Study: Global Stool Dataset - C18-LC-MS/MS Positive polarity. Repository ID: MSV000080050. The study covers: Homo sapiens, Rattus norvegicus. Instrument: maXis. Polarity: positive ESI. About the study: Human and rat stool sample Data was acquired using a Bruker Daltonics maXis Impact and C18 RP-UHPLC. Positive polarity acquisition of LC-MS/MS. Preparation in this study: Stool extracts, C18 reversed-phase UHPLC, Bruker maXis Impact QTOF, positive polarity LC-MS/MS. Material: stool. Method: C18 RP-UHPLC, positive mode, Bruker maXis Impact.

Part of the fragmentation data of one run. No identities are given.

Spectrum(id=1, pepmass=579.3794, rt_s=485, peakList=[(105.0688,7),(121.0992,7),(125.0894,7),(127.0335,7),(133.0996,9),(145.0462,10),(145.0993,11),(147.1153,21),(148.1150,5),(149.1268,7),(151.1164,5),(159.1122,16),(161.1286,35),(162.1301,9),(163.0510,6),(173.1260,9),(175.1415,8),(185.1219,6),(255.2054,100),(256.2078,22),(273.2157,29),(274.2240,9),(285.2508,5),(420.2057,5),(435.2656,48),(436.2678,21),(437.2706,10),(579.3824,12)])

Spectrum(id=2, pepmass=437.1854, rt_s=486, peakList=[(98.9743,10),(104.1068,9),(109.0986,21),(119.0810,10),(135.1052,12),(151.0750,9),(159.1153,9),(161.1314,23),(187.1471,12),(189.1234,12),(206.1214,10),(213.1173,9),(215.1760,13),(239.1690,13),(246.1595,9),(247.0721,9),(247.1326,14),(265.1400,13),(273.2099,24),(274.2480,9),(287.2320,9),(310.7377,9),(319.1721,9),(363.1355,9),(379.2680,12),(416.7913,9),(425.9717,9),(437.1866,100)])

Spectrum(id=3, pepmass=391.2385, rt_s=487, peakList=[(107.0827,20),(131.0798,18),(133.0983,18),(143.0841,19),(145.0979,42),(146.1009,27),(147.1143,100),(148.1183,18),(149.1292,19),(161.1296,20),(171.1109,24),(197.1273,22),(199.1454,43),(203.1418,19),(211.1442,30),(213.1597,31),(215.1753,32),(225.1591,18),(243.1280,19),(309.2506,32),(325.2457,50),(326.2512,32),(335.2295,19),(353.2407,19),(355.2487,29),(371.2511,17),(372.2493,17),(391.2361,34)])

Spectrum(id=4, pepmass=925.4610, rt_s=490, peakList=[(147.1252,7),(155.0728,11),(163.0531,7),(166.0838,9),(180.1012,8),(199.0852,14),(205.1030,8),(277.2057,8),(305.1767,8),(318.1964,7),(341.1032,9),(345.1478,8),(351.1614,8),(357.2818,7),(417.3311,9),(431.0865,7),(437.1878,16),(464.2191,8),(475.2238,7),(478.2419,8),(489.3341,9),(490.1100,8),(493.2874,8),(535.3152,7),(670.2557,7),(746.2340,8),(923.4335,14),(925.4646,100)])

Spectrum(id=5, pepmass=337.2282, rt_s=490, peakList=[(107.0840,23),(128.9891,15),(147.0473,17),(147.1151,23),(149.1302,25),(151.0753,16),(155.0765,16),(159.1138,24),(161.1272,25),(163.0278,25),(163.0733,16),(163.1143,15),(163.1484,17),(183.1154,15),(187.1114,31),(187.1422,17),(197.0875,17),(203.0296,27),(204.9955,18),(211.1093,21),(214.1049,17),(221.0950,16),(221.1345,16),(229.1890,22),(252.1153,18),(309.1348,16),(335.2168,35),(337.2285,100)])

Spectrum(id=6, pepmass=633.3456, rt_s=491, peakList=[(95.0820,9),(105.0696,8),(123.1155,8),(130.0475,10),(130.0834,16),(131.0848,16),(144.0961,13),(153.0359,15),(154.0435,8),(165.0867,17),(169.0995,10),(177.0842,8),(183.0603,10),(185.1321,8),(193.1062,8),(194.1152,12),(274.1089,8),(287.1297,8),(369.1863,8),(411.2398,15),(423.3199,9),(434.1776,8),(470.3143,10),(576.3481,16),(577.3594,10),(595.3756,8),(631.3588,13),(633.3466,100)])

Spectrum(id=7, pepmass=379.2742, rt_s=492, peakList=[(107.0867,13),(109.0622,19),(111.0347,14),(121.1037,30),(133.0961,13),(145.0955,29),(147.1119,14),(171.1134,21),(178.1252,14),(184.1142,14),(185.0490,13),(187.0744,14),(219.1426,13),(225.1601,17),(228.1372,13),(231.1010,13),(238.1678,13),(239.1627,13),(241.0662,15),(245.0888,17),(286.1724,13),(314.2372,13),(320.2237,14),(350.1337,14),(359.4076,14),(362.1786,14),(364.0991,22),(379.2735,100)])

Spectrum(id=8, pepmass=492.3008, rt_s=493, peakList=[(105.0654,19),(119.0849,16),(123.1124,18),(135.0316,17),(135.1152,26),(144.0970,16),(145.0987,25),(147.1128,23),(149.0935,46),(160.0375,20),(163.1463,22),(165.0880,100),(166.0918,24),(175.1082,16),(179.0620,16),(187.1397,21),(189.1239,32),(189.1571,19),(196.0560,44),(197.0572,17),(201.1297,16),(201.1554,22),(205.1201,19),(223.1600,17),(233.1179,19),(280.1684,34),(441.0775,15),(472.3057,31)])

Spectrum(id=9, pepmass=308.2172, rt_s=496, peakList=[(94.0380,3),(102.0916,1),(109.1007,1),(122.0339,13),(123.0360,2),(135.0376,1),(135.0756,1),(135.1172,1),(137.0575,100),(137.1276,1),(138.0602,14),(139.0634,1),(172.1652,3),(225.1389,1)])

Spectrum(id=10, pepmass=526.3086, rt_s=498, peakList=[(133.0990,7),(135.1146,7),(136.0368,7),(145.0986,39),(147.1139,12),(149.1298,18),(154.0465,10),(159.1132,10),(161.1282,7),(187.1428,8),(199.1440,16),(201.1591,12),(213.1587,9),(215.1752,11),(227.1760,12),(236.0909,6),(245.1488,9),(255.1715,7),(309.2524,100),(310.2555,29),(319.2341,8),(327.2625,6),(337.2446,26),(338.2490,7),(355.2566,48),(356.2617,12),(373.2655,10),(526.3032,7)])

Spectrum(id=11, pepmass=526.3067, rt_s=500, peakList=[(107.0831,8),(133.0983,7),(136.0372,12),(145.0979,44),(147.1130,9),(149.1296,14),(159.1134,8),(161.1307,8),(171.1116,8),(175.1433,8),(199.1429,20),(201.1589,18),(203.1392,8),(211.1459,7),(213.1583,15),(215.1738,16),(227.1745,7),(236.0859,9),(245.1490,11),(309.2511,100),(310.2545,27),(319.2332,10),(337.2469,32),(338.2500,9),(355.2555,58),(356.2586,17),(373.2672,9),(492.3056,7)])

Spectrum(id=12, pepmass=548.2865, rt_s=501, peakList=[(88.9276,10),(136.1111,31),(149.0941,10),(163.0706,12),(180.0974,26),(257.1011,11),(259.1710,13),(275.1997,12),(281.1751,12),(303.1490,14),(363.1398,14),(410.1778,9),(426.2663,10),(464.0725,15),(487.2138,12),(492.0580,21),(510.0852,37),(511.0753,14),(511.0880,12),(512.1047,22),(512.2602,15),(528.0774,17),(529.1068,10),(530.2788,21),(531.2758,15),(545.3422,15),(546.3223,17),(548.2889,100)])

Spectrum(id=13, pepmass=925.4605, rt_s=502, peakList=[(127.0365,2),(140.0650,2),(145.0465,4),(147.0467,2),(163.0573,3),(255.2000,2),(261.0607,2),(273.2170,3),(357.2648,3),(417.3366,2),(471.2238,3),(471.7119,3),(492.3036,2),(493.3032,4),(494.3104,4),(511.3141,3),(529.3272,3),(531.2605,3),(531.2927,3),(532.3010,2),(533.3020,4),(534.3444,3),(535.3141,6),(537.3233,2),(721.3571,2),(922.9490,2),(923.4671,2),(925.4576,100)])

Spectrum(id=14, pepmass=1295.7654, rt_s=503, peakList=[(127.0358,6),(145.0468,23),(146.0504,2),(163.0567,59),(164.0599,6),(255.2061,5),(273.2156,16),(274.2201,3),(285.2519,3),(289.0861,2),(325.1070,30),(326.1067,3),(357.2726,10),(358.2775,3),(375.2809,5),(399.3184,32),(400.3201,10),(401.3231,2),(417.3286,100),(418.3318,30),(419.3324,4),(435.2676,2),(579.3774,17),(580.3819,6),(581.3834,2),(741.4318,3),(903.4793,3),(904.4809,2)])

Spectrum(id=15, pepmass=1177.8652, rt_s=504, peakList=[(195.1339,1),(339.2618,6),(340.2646,1),(357.2740,100),(358.2758,19),(359.2786,3),(375.2828,15),(376.2851,4),(393.2925,2),(767.5714,2),(785.5806,8),(786.5826,4),(787.5832,1)])

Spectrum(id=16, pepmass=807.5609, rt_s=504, peakList=[(357.2703,7),(358.2760,3),(359.2761,1),(415.2750,100),(416.2770,30),(417.2808,4),(433.2847,14),(434.2882,4),(608.3972,1),(608.8983,1)])

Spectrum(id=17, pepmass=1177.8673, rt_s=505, peakList=[(195.1333,1),(229.1920,1),(243.2058,1),(321.2504,1),(339.2625,7),(340.2649,2),(357.2735,100),(358.2764,23),(359.2787,3),(375.2833,16),(376.2850,4),(393.2931,2),(767.5707,2),(768.5693,1),(785.5818,9),(786.5811,5),(787.5854,1)])

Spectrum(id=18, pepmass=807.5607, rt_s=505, peakList=[(357.2717,7),(358.2734,4),(413.2589,8),(414.2621,3),(415.2749,100),(416.2780,28),(417.2791,5),(433.2842,16),(434.2876,5),(608.4119,1),(805.5039,1)])

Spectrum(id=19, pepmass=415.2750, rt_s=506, peakList=[(105.0673,14),(107.0832,9),(109.0966,10),(119.0836,24),(121.0984,9),(135.0767,8),(135.1156,20),(145.0977,11),(147.1129,25),(149.0934,8),(149.1296,9),(159.1127,12),(161.1287,98),(162.1320,15),(163.1086,7),(175.1463,7),(187.1437,7),(199.1417,7),(201.1585,7),(255.2059,57),(256.2090,8),(261.1820,7),(273.2153,100),(274.2215,14),(355.2518,7),(357.2721,26),(413.2576,53),(415.2743,86)])

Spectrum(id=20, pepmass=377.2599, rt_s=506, peakList=[(95.0840,27),(105.0682,18),(107.0832,28),(109.0987,30),(119.0825,28),(121.0989,27),(133.0980,35),(135.1136,39),(145.0982,19),(147.1135,53),(149.1280,29),(159.1128,21),(161.1291,47),(163.1460,20),(173.1299,19),(175.1443,25),(187.1461,17),(189.1588,30),(195.1330,21),(201.1596,30),(215.1762,38),(247.1642,28),(261.1794,18),(263.1953,17),(275.1932,18),(339.2600,16),(357.2714,100),(377.2585,66)])

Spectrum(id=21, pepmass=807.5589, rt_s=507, peakList=[(180.0947,1),(357.2678,2),(358.2659,2),(359.2784,2),(365.2407,1),(375.2685,1),(377.2601,2),(413.0254,1),(413.1772,1),(413.2585,100),(414.2617,32),(415.1505,2),(415.2731,62),(415.3439,3),(416.2768,20),(417.0620,1),(417.2787,2),(419.2267,1),(419.2700,1),(432.2467,1),(433.2868,9),(434.2873,4),(435.2863,1),(447.2133,1),(451.2757,1),(646.7618,2),(805.4965,2),(807.5560,1)])

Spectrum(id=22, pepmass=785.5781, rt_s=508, peakList=[(149.1282,2),(161.1297,2),(163.1446,2),(167.1038,2),(175.1444,3),(181.1177,2),(189.1571,2),(195.1323,3),(201.1623,2),(215.1736,5),(221.1480,3),(243.2052,4),(247.1642,3),(263.1962,2),(275.1962,2),(321.2504,3),(337.2453,3),(339.2614,10),(340.2626,3),(355.2569,12),(356.2563,4),(357.2712,100),(358.2755,34),(359.2793,4),(373.2675,6),(374.2644,2),(375.2821,4),(376.2839,2)])

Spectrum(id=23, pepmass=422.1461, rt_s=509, peakList=[(201.0770,7),(202.0826,3),(213.0773,2),(214.1005,2),(215.0940,2),(241.1014,3),(242.1032,14),(243.1112,4),(254.1072,3),(255.1127,2),(256.1190,9),(257.1271,4),(269.1285,2),(270.1349,100),(271.1388,22),(282.1322,3),(283.1392,2),(284.1500,33),(285.1532,6),(300.1089,4),(314.1340,2),(315.1336,2),(328.1383,3),(342.1539,9),(343.1591,4),(344.1685,16),(345.1754,4),(422.1469,56)])

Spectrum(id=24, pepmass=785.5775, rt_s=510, peakList=[(135.1140,3),(147.1125,2),(149.1307,2),(161.1276,2),(175.1447,2),(181.1175,2),(195.1339,3),(201.1571,2),(203.1747,2),(207.1321,2),(215.1752,2),(221.1493,2),(229.1905,3),(235.1646,2),(243.2056,3),(247.1620,3),(261.1789,4),(321.2516,3),(337.2436,2),(339.2610,11),(340.2580,3),(355.2538,6),(356.2578,3),(357.2728,100),(358.2749,34),(359.2776,5),(373.2667,5),(375.2820,5)])

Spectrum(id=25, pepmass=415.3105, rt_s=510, peakList=[(105.0681,12),(107.0834,12),(119.0824,29),(133.0965,20),(135.1152,13),(145.0980,38),(147.1133,21),(148.1148,11),(149.1268,14),(157.0985,12),(159.1117,27),(161.1287,54),(171.1112,17),(173.1284,15),(175.1455,14),(187.1415,12),(199.1443,16),(213.1582,20),(215.1737,17),(227.1745,22),(254.1983,19),(255.2051,46),(273.2133,29),(289.2096,12),(315.2260,18),(397.3035,100),(398.3083,44),(413.2558,26)])

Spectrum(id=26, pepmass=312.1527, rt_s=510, peakList=[(103.0519,8),(109.0973,4),(112.0747,10),(115.0529,7),(122.0948,3),(131.0472,29),(135.0385,6),(138.0908,6),(141.0667,100),(142.0693,10),(147.1083,4),(155.0476,3),(157.0546,3),(159.0401,5),(161.0588,5),(169.0609,72),(170.0643,11),(185.0583,3),(187.0713,4),(197.0538,36),(199.0708,25),(200.0719,9),(208.1980,5),(209.0880,3),(223.1238,3),(227.0652,46),(228.0666,7),(312.1519,5)])

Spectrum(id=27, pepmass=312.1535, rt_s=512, peakList=[(103.0540,11),(115.0562,6),(129.0365,5),(131.0450,17),(132.0456,5),(135.0415,8),(138.0887,25),(141.0665,94),(142.0709,20),(144.0803,5),(152.0958,6),(161.0582,12),(161.0943,7),(162.0604,6),(169.0617,100),(170.0649,9),(171.1115,5),(197.0549,22),(198.0593,10),(199.0747,25),(200.0731,10),(208.2010,5),(211.0762,5),(223.1056,9),(227.0662,57),(228.0674,13),(233.1148,5),(294.1494,5)])

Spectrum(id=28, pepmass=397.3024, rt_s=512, peakList=[(107.0842,38),(109.0986,22),(119.0850,22),(121.1003,32),(131.0813,47),(133.1007,29),(135.1149,59),(143.0856,27),(145.0986,41),(147.1113,37),(159.1122,63),(161.1321,40),(169.0997,24),(171.1141,24),(172.1123,31),(173.1288,67),(187.1449,28),(189.1609,29),(199.1440,41),(213.1590,23),(228.1882,25),(229.1861,24),(289.2125,30),(308.3348,22),(315.2309,22),(357.2655,31),(379.3157,23),(397.3055,100)])

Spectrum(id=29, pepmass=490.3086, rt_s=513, peakList=[(121.1001,5),(135.1142,5),(136.0370,4),(148.0350,3),(154.0473,5),(159.1141,3),(160.0388,3),(162.0515,3),(165.0877,3),(166.0462,7),(189.1543,3),(192.0581,3),(196.0570,4),(216.1355,4),(219.2066,3),(242.1123,14),(242.1489,4),(243.1187,3),(256.1649,4),(258.1432,5),(260.1233,9),(261.1245,4),(326.2420,6),(354.2363,46),(355.2403,8),(372.2466,100),(373.2497,33),(374.2550,7)])

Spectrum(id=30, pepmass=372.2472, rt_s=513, peakList=[(91.0519,30),(107.0827,48),(119.0842,61),(121.0966,34),(133.0978,38),(135.1135,37),(145.0991,39),(147.1140,61),(149.1311,41),(157.0972,55),(159.1147,42),(161.1294,30),(169.0969,32),(173.1311,36),(177.1203,31),(185.1321,42),(201.1599,58),(215.1717,45),(227.1733,41),(247.1638,37),(285.2130,37),(313.2046,32),(319.2351,44),(337.2459,61),(338.2492,31),(355.2515,100),(356.2605,31),(357.2742,69)])
